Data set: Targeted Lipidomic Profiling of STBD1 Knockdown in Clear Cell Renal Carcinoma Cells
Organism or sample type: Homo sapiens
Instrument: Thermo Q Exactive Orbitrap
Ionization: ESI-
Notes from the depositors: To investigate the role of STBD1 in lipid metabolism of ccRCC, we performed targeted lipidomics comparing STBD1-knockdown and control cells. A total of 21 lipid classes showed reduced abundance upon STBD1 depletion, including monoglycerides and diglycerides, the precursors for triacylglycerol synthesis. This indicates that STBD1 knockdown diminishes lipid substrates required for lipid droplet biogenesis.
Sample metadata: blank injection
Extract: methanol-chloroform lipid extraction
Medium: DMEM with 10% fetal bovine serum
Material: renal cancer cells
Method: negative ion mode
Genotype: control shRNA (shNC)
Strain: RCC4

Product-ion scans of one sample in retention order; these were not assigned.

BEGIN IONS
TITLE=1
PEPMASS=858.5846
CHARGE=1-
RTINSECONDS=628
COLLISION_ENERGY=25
112.9843 999
141.0883 37
423.9109 42
477.4730 48
624.1414 41
END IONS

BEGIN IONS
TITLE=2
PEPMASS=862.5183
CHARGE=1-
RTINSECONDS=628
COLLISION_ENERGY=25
133.8547 60
227.2874 67
281.2491 999
292.7234 58
462.2985 88
726.5446 535
794.5425 140
END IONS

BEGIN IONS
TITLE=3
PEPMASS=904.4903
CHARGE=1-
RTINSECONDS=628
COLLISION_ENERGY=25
96.0386 87
112.9843 295
143.9720 82
224.7863 96
229.8066 91
281.2488 999
381.2104 88
550.0425 97
607.5941 100
647.7739 101
700.5284 696
789.5750 105
END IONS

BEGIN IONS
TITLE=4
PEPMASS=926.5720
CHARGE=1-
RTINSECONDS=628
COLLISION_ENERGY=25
112.9843 999
246.8934 51
503.9173 54
575.9920 119
576.0703 123
609.2479 64
649.2276 58
END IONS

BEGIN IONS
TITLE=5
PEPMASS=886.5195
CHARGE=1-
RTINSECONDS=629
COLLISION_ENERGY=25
82.9169 75
85.8703 78
112.9838 234
247.8271 86
303.2328 999
750.5420 627
END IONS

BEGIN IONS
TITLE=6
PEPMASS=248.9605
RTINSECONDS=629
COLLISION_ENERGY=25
112.9843 999
END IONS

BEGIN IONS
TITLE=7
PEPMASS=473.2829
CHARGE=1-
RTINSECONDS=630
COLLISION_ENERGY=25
123.8705 59
135.0122 54
148.0212 64
473.2818 999
END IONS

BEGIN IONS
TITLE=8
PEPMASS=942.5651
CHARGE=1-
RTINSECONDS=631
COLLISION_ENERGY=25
101.9962 45
102.9555 69
112.9843 999
267.8866 55
846.2641 53
END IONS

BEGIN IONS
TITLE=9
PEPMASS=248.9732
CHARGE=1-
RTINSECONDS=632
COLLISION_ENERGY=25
112.9844 15
248.9731 999
END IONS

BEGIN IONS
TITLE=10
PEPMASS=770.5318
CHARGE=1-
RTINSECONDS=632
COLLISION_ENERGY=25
78.0618 31
253.2177 52
255.2334 150
281.2486 999
438.3002 68
637.8907 33
663.8596 26
702.5439 515
END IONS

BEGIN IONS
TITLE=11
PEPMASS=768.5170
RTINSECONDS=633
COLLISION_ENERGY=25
139.1687 52
253.2171 176
255.2324 67
281.2487 999
283.2638 105
305.2491 378
327.2410 64
485.3090 60
700.5324 423
715.5168 65
END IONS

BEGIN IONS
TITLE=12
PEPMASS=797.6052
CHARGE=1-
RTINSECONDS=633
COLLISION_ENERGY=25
136.0398 98
241.2172 422
255.2345 141
256.2369 140
281.2491 229
282.2521 300
288.2926 999
391.8884 120
396.9582 96
454.7524 86
622.0957 115
729.5529 143
737.5809 318
END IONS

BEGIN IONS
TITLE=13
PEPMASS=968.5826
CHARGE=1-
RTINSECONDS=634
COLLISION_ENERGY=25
88.0819 24
95.9465 25
103.9241 26
110.0462 26
112.9844 999
180.9727 97
183.8789 28
217.2549 27
589.1411 28
732.6702 26
732.9181 29
741.8415 25
767.7830 29
784.1721 30
858.6505 31
964.9440 28
END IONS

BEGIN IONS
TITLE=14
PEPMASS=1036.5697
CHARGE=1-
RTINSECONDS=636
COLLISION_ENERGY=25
112.9843 999
165.1442 26
180.9724 91
237.9968 26
248.9597 50
425.3396 30
719.2909 42
END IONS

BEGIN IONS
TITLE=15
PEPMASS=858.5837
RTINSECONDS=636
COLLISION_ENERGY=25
112.9843 131
168.0424 28
281.2485 999
309.2800 500
534.3568 33
798.6022 364
END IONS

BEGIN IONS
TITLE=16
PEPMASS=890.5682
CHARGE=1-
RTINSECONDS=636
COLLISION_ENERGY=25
95.9290 46
102.9555 999
104.8540 40
131.0301 42
147.1311 43
261.8137 48
295.8118 44
298.7146 45
361.8490 43
559.0596 51
END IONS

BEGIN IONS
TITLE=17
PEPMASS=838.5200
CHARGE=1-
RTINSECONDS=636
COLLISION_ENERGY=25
97.0357 138
152.9948 207
253.2151 208
281.2492 999
447.2879 178
489.0225 145
702.5474 768
END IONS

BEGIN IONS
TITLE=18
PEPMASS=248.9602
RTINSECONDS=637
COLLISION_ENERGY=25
112.9844 999
END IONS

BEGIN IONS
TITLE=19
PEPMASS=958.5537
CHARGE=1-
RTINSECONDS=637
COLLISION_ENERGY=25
102.9554 999
112.9841 142
147.1292 50
170.9441 79
190.0462 58
215.8192 52
595.9971 61
619.3640 55
698.6938 60
END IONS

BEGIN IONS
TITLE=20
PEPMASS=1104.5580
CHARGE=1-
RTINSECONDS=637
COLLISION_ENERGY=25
112.9843 999
180.9726 113
248.9607 200
397.9881 34
538.9359 41
938.1091 37
1086.2493 42
END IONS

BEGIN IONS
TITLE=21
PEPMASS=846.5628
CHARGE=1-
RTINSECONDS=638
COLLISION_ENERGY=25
281.2477 292
329.2483 999
632.1554 100
778.5759 591
END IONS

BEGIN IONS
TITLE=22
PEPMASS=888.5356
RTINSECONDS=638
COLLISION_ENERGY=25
303.2328 999
303.2654 259
501.3857 279
575.9048 485
575.9955 638
752.5574 438
END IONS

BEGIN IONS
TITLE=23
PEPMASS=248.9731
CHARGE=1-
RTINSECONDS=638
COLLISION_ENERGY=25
112.9843 11
248.9731 999
END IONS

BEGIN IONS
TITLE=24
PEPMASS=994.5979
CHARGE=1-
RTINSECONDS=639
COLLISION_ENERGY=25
112.9844 999
251.9434 52
851.8481 72
917.5825 59
END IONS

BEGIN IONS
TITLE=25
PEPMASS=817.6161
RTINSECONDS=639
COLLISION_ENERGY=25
78.9568 233
150.0145 171
152.9948 724
175.9465 191
274.1499 176
279.2335 635
280.2369 470
281.2489 831
282.2521 571
283.2659 236
284.2692 220
311.2970 583
417.2399 240
447.2912 287
448.2926 297
730.5452 999
757.5966 951
END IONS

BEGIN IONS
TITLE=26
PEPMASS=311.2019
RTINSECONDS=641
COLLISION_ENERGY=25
145.8699 48
149.0967 181
174.9555 486
264.8854 53
311.1995 999
END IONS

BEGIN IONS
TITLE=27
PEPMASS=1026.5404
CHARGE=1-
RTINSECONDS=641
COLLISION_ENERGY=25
78.9691 62
89.1183 65
102.9554 999
112.9840 154
151.0905 66
207.2121 59
343.7688 65
548.3730 71
631.2607 70
729.7267 65
853.8032 79
END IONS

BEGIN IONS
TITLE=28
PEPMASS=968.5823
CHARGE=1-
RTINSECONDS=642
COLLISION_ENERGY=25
112.9844 999
180.9727 65
END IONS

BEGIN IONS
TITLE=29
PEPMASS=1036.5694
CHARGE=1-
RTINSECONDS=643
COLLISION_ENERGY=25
112.9843 999
180.9727 77
230.1378 26
248.9601 66
END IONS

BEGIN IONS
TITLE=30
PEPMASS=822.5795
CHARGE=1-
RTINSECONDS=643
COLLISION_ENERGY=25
90.8789 33
211.1705 31
218.2113 31
236.0361 28
281.2487 999
281.2801 47
283.2647 345
283.3461 32
508.3393 51
772.5858 380
END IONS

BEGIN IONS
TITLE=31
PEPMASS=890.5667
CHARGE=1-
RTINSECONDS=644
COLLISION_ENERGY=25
102.9555 999
152.1294 32
253.1579 35
354.9327 44
660.9164 42
END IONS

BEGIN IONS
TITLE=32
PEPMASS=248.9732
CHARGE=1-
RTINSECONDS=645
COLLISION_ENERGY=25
112.9842 14
248.9731 999
END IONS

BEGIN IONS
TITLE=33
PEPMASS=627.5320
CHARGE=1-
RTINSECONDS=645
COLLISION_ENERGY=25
97.4746 716
97.4815 999
102.0605 355
274.5384 281
284.6565 375
349.5936 360
433.9194 338
END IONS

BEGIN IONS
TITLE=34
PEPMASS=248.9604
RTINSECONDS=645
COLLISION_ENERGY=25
112.9843 999
END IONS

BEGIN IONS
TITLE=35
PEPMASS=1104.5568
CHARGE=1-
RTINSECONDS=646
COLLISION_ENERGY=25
112.9843 999
139.1784 34
180.9724 122
236.0402 35
248.9606 291
316.9512 48
378.3571 42
466.0754 47
719.5698 40
END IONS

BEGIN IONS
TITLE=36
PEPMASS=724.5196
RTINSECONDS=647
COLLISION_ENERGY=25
100.9320 273
115.9191 870
158.9751 999
230.9236 185
284.2909 197
296.2947 182
394.3400 195
497.7588 235
END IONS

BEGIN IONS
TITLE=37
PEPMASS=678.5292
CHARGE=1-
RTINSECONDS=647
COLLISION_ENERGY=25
91.0558 107
112.9035 102
112.9843 999
307.1139 134
321.1013 130
END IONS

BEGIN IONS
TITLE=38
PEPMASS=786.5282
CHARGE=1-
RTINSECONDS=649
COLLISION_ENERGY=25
119.9381 66
208.1224 66
216.8714 69
255.2328 999
283.2643 298
377.7456 72
431.3918 63
497.1715 77
527.8044 91
705.4263 68
718.5414 441
END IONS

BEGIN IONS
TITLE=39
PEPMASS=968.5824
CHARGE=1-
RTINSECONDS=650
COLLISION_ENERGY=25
100.8924 32
112.9843 999
180.9726 66
182.9622 33
186.9463 25
379.1102 32
408.8901 27
946.9512 30
END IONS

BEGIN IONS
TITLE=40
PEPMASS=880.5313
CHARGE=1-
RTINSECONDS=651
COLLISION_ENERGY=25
92.9260 61
112.9840 127
196.0383 32
204.8309 35
239.9169 41
278.7312 34
281.2194 73
281.2486 999
283.2642 395
480.3093 42
698.6567 44
744.4367 62
744.5553 622
812.5334 66
END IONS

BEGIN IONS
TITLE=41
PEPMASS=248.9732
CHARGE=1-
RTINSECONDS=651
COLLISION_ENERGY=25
112.9844 17
248.9731 999
END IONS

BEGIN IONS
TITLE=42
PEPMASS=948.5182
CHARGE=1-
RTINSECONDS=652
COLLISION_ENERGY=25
112.9843 421
175.1923 41
281.2487 999
283.2643 301
480.3092 50
564.3377 48
586.1420 40
662.5778 41
744.5552 627
812.5376 73
END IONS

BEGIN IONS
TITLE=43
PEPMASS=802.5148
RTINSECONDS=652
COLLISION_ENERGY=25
281.2485 999
283.2643 331
332.2578 37
355.2643 139
382.7546 41
594.5774 80
744.5565 283
756.6245 100
802.5101 282
END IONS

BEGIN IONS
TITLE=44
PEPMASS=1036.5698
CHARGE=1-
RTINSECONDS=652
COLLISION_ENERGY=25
92.9018 71
112.9843 999
229.9214 75
540.7756 76
END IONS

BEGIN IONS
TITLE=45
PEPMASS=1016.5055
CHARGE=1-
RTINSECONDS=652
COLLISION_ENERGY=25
112.9844 999
161.0670 95
180.9728 106
215.8994 90
281.2487 892
283.2654 196
744.5563 936
812.5432 330
END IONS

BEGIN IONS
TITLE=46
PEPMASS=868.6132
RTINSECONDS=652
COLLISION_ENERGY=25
112.9843 999
157.9087 73
359.2969 72
364.9611 81
427.2900 73
745.5646 82
789.4095 83
792.3771 89
852.3658 91
END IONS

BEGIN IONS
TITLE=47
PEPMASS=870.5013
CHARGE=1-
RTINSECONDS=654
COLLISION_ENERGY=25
102.9551 299
112.9842 152
166.0683 77
281.2491 999
283.2647 314
744.5577 544
802.5144 826
END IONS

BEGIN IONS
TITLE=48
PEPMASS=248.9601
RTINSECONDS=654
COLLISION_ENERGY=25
112.9843 999
END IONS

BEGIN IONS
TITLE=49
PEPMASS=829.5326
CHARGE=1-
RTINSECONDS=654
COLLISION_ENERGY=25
249.7354 77
281.2487 999
282.2516 108
283.2648 249
476.8951 79
479.3434 67
744.5552 234
745.5563 109
769.6157 165
771.5829 71
829.5374 485
END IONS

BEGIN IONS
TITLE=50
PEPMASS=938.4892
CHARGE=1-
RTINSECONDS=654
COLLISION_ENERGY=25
102.9555 999
112.9841 192
126.0357 140
281.2476 840
283.2661 158
355.0253 106
425.4799 115
571.3167 110
575.8718 231
575.9583 386
580.6510 125
596.2479 117
694.0011 116
744.5598 276
778.2479 118
802.5096 560
END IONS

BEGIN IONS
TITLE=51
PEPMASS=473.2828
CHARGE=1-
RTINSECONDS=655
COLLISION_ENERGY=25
92.9748 46
101.9111 48
381.8269 47
473.2825 999
END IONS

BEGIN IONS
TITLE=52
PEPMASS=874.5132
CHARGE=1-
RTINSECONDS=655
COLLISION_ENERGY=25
76.9368 80
112.9841 347
185.8001 102
280.8353 97
281.2490 351
283.2643 157
295.2435 104
298.0011 334
411.2063 231
562.2477 161
564.2609 229
823.1409 110
874.5132 999
END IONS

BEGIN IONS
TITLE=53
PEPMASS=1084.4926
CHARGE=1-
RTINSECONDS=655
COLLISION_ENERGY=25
112.9845 999
126.0028 85
271.7928 84
273.2440 81
281.2482 339
283.2645 138
318.9294 95
427.6832 89
499.8745 91
744.5526 567
812.5422 247
971.0313 97
END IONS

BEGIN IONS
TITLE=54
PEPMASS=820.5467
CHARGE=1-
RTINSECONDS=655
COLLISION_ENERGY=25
255.2331 87
269.2490 146
281.2494 102
283.2647 198
297.2801 77
303.2307 407
305.2489 999
333.2805 124
337.3111 218
357.2791 103
752.5579 436
760.5964 157
END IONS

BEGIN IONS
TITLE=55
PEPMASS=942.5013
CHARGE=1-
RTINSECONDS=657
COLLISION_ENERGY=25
105.8605 126
112.9841 276
174.9552 571
230.1443 130
297.9991 133
417.2099 119
430.2647 110
559.3383 143
874.5149 999
929.3171 117
938.8506 125
END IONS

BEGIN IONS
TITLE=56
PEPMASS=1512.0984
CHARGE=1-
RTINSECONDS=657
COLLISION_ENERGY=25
96.2271 123
97.4813 117
97.8764 119
106.1009 110
111.3238 113
144.5652 125
154.5568 122
181.8079 124
265.9393 115
281.2487 999
283.2634 205
321.0171 131
338.4200 110
566.9887 122
664.6633 151
712.1339 145
744.5577 310
774.3325 131
END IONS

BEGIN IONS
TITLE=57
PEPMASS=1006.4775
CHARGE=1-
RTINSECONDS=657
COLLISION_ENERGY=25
102.9554 999
281.2504 346
310.7854 186
426.0897 212
470.1203 187
744.5538 419
887.5532 192
END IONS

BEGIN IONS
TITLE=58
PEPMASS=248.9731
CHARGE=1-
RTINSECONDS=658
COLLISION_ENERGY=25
112.9844 13
248.9731 999
END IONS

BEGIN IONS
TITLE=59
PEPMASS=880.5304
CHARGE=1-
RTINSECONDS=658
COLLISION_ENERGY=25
112.9843 76
140.0110 30
281.2487 999
281.2804 36
283.2645 315
480.3090 57
744.5553 675
812.5370 68
END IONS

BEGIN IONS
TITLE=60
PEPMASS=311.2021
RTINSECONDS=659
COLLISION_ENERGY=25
149.0968 153
174.9555 508
229.9675 58
285.0002 40
286.1815 49
311.2000 999
END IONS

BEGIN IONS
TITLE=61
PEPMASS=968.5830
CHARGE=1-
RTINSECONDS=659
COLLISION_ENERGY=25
112.9843 999
156.9292 70
291.1593 71
450.0923 77
476.3702 78
839.5340 72
958.8827 73
END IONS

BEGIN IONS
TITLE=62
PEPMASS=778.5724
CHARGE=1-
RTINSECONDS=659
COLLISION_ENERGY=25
255.2334 410
305.3301 109
359.2947 999
575.8896 452
778.5786 320
END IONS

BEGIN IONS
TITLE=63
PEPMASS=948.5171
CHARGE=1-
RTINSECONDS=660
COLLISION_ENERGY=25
83.0060 44
112.9844 456
281.2489 999
283.2637 354
465.3522 52
593.7252 55
662.1583 57
744.5557 796
812.5414 185
END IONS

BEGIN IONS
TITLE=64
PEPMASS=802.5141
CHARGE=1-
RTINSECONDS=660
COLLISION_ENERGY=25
77.0731 77
105.9821 55
281.2484 999
283.2644 337
744.5529 229
802.5198 396
END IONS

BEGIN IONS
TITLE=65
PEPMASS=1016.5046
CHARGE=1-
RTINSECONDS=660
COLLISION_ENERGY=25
106.1112 118
112.9846 999
217.0417 110
281.2485 871
283.2659 193
384.2520 123
416.3081 108
552.8072 133
744.5547 862
812.5355 271
830.7712 134
995.4976 128
END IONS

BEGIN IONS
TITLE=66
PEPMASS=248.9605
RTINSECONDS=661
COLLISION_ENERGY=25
112.9843 999
END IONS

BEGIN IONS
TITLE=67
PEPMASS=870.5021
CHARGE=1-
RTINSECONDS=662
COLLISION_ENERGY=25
134.0533 280
281.2487 999
575.8698 401
575.9531 631
592.5825 343
744.5566 420
802.5074 528
823.4979 293
END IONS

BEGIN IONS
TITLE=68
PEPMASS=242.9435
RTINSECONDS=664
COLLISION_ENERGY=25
103.1243 32
146.9604 328
174.9554 999
184.1650 37
225.1493 75
END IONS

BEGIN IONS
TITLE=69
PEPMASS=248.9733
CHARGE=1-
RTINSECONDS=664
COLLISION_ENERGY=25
112.9843 18
248.9732 999
END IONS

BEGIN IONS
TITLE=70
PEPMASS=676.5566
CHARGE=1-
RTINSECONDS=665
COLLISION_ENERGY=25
97.4748 582
97.4803 988
116.1783 440
288.2927 999
386.5317 458
407.9997 460
END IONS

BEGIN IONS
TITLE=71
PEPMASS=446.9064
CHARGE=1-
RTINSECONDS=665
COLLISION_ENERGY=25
90.3002 143
97.4790 383
121.2917 150
174.9553 999
188.8959 133
242.9436 590
END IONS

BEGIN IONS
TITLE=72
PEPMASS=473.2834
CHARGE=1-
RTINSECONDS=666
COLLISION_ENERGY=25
79.0445 59
223.0479 66
347.3683 63
473.2827 999
END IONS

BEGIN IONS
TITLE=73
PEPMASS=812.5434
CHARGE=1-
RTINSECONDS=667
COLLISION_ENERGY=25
183.1175 42
196.0378 49
281.2195 93
281.2487 999
283.2646 406
305.2491 59
744.5513 330
810.0472 56
END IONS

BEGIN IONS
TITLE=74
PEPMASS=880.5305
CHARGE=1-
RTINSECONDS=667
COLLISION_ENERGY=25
91.0534 130
112.9846 211
113.9818 138
150.0374 131
281.2486 999
283.2655 400
391.3889 139
744.5593 733
END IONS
